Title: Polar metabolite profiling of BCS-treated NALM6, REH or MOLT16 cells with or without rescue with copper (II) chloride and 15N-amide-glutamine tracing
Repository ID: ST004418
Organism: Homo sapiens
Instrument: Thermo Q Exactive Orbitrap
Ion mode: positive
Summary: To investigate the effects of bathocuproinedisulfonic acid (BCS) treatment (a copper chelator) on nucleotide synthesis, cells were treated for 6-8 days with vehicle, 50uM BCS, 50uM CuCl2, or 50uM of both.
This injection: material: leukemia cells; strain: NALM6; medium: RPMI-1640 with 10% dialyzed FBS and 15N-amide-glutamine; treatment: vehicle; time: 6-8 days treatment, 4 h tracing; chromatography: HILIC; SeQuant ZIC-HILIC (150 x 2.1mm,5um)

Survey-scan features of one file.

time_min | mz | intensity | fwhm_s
10.54 | 231.011 | 3.2e6 | 12
10.54 | 250.055 | 9.6e5 | 18
10.57 | 263.123 | 3.9e6 | 12
10.64 | 85.076 | 9.8e5 | 8
10.67 | 243.060 | 9.0e5 | 14
10.74 | 98.071 | 1.4e7 | 4
10.74 | 137.082 | 9.5e5 | 4
10.74 | 99.079 | 8.6e5 | 6
10.87 | 179.093 | 3.5e6 | 16
10.87 | 178.109 | 1.9e6 | 16
10.87 | 153.077 | 1.6e6 | 18
10.87 | 137.082 | 1.6e6 | 15
10.87 | 100.063 | 1.4e6 | 13
10.87 | 83.060 | 8.8e5 | 13
10.87 | 111.067 | 8.1e5 | 16
10.87 | 85.040 | 7.7e5 | 16
10.87 | 414.004 | 7.3e5 | 6
10.87 | 195.135 | 7.2e5 | 18
10.89 | 124.087 | 1.1e8 | 19
10.89 | 125.084 | 1.1e6 | 19
10.89 | 197.104 | 7.2e5 | 16
10.92 | 98.071 | 3.0e7 | 15
10.92 | 99.079 | 1.8e6 | 10
10.92 | 81.045 | 1.5e6 | 16
10.92 | 99.055 | 7.6e5 | 16
10.97 | 101.071 | 7.7e5 | 49
10.97 | 124.092 | 7.1e5 | 18
10.99 | 148.061 | 9.3e6 | 7
10.99 | 148.073 | 6.3e6 | 6
10.99 | 130.050 | 4.8e6 | 10
10.99 | 165.087 | 3.4e6 | 7
10.99 | 258.109 | 2.4e6 | 6
10.99 | 196.120 | 2.2e6 | 16
10.99 | 206.066 | 2.0e6 | 6
10.99 | 76.039 | 1.9e6 | 21
10.99 | 102.055 | 1.7e6 | 13
10.99 | 74.096 | 1.7e6 | 7
10.99 | 278.086 | 1.6e6 | 6
10.99 | 231.097 | 1.3e6 | 6
10.99 | 321.091 | 1.2e6 | 6
10.99 | 277.102 | 1.2e6 | 6
10.99 | 83.060 | 1.1e6 | 7
10.99 | 223.092 | 1.0e6 | 6
10.99 | 249.107 | 9.9e5 | 6
10.99 | 104.107 | 9.8e5 | 7
10.99 | 132.066 | 9.4e5 | 6
10.99 | 132.077 | 8.3e5 | 6
10.99 | 116.071 | 8.2e5 | 6
10.99 | 319.075 | 7.7e5 | 6
11.07 | 261.071 | 1.2e7 | 13
11.07 | 210.061 | 3.8e6 | 10
11.14 | 124.087 | 9.3e7 | 4
11.14 | 171.149 | 2.5e6 | 29
11.14 | 179.093 | 2.4e6 | 4
11.14 | 196.120 | 2.1e6 | 4
11.14 | 178.109 | 1.5e6 | 4
11.14 | 74.097 | 1.2e6 | 41
11.14 | 137.082 | 1.2e6 | 4
11.14 | 138.056 | 9.0e5 | 10
11.14 | 125.084 | 8.5e5 | 7
11.16 | 508.003 | 4.7e6 | 15
11.16 | 531.965 | 9.0e5 | 7
11.16 | 406.005 | 7.5e5 | 15
11.16 | 226.056 | 7.5e5 | 16
11.19 | 291.081 | 1.0e6 | 13
11.19 | 529.971 | 7.7e5 | 7
11.21 | 81.045 | 1.0e6 | 6
11.21 | 153.077 | 9.2e5 | 6
11.21 | 99.075 | 9.2e5 | 6
11.24 | 125.090 | 4.9e6 | 6
11.31 | 148.061 | 2.2e6 | 21
11.44 | 321.091 | 1.7e6 | 11
11.44 | 231.011 | 1.3e6 | 24
11.44 | 277.102 | 1.1e6 | 8
11.44 | 375.113 | 9.6e5 | 9
11.44 | 242.641 | 7.3e5 | 17
11.47 | 262.055 | 2.6e6 | 15
11.59 | 124.087 | 1.6e7 | 11
11.59 | 98.071 | 6.9e6 | 6
11.64 | 136.062 | 2.0e6 | 6
11.80 | 124.087 | 1.4e7 | 6
11.90 | 307.076 | 9.3e5 | 12
11.93 | 124.087 | 9.0e6 | 8
11.93 | 148.061 | 2.1e6 | 18
11.93 | 148.074 | 1.1e6 | 6
12.00 | 162.076 | 4.9e6 | 20
12.00 | 190.035 | 2.0e6 | 30
12.00 | 225.072 | 1.7e6 | 29
12.00 | 366.065 | 1.3e6 | 12
12.00 | 208.045 | 1.2e6 | 29
12.00 | 322.075 | 7.6e5 | 15
12.03 | 180.087 | 7.0e6 | 26
12.03 | 263.086 | 7.9e5 | 14
12.13 | 124.087 | 1.2e7 | 6
12.13 | 98.071 | 6.7e6 | 9
12.23 | 485.972 | 5.2e6 | 9
12.23 | 162.076 | 4.2e6 | 8
12.23 | 503.000 | 3.7e6 | 9
12.23 | 212.095 | 3.2e6 | 15
12.23 | 171.149 | 2.5e6 | 30
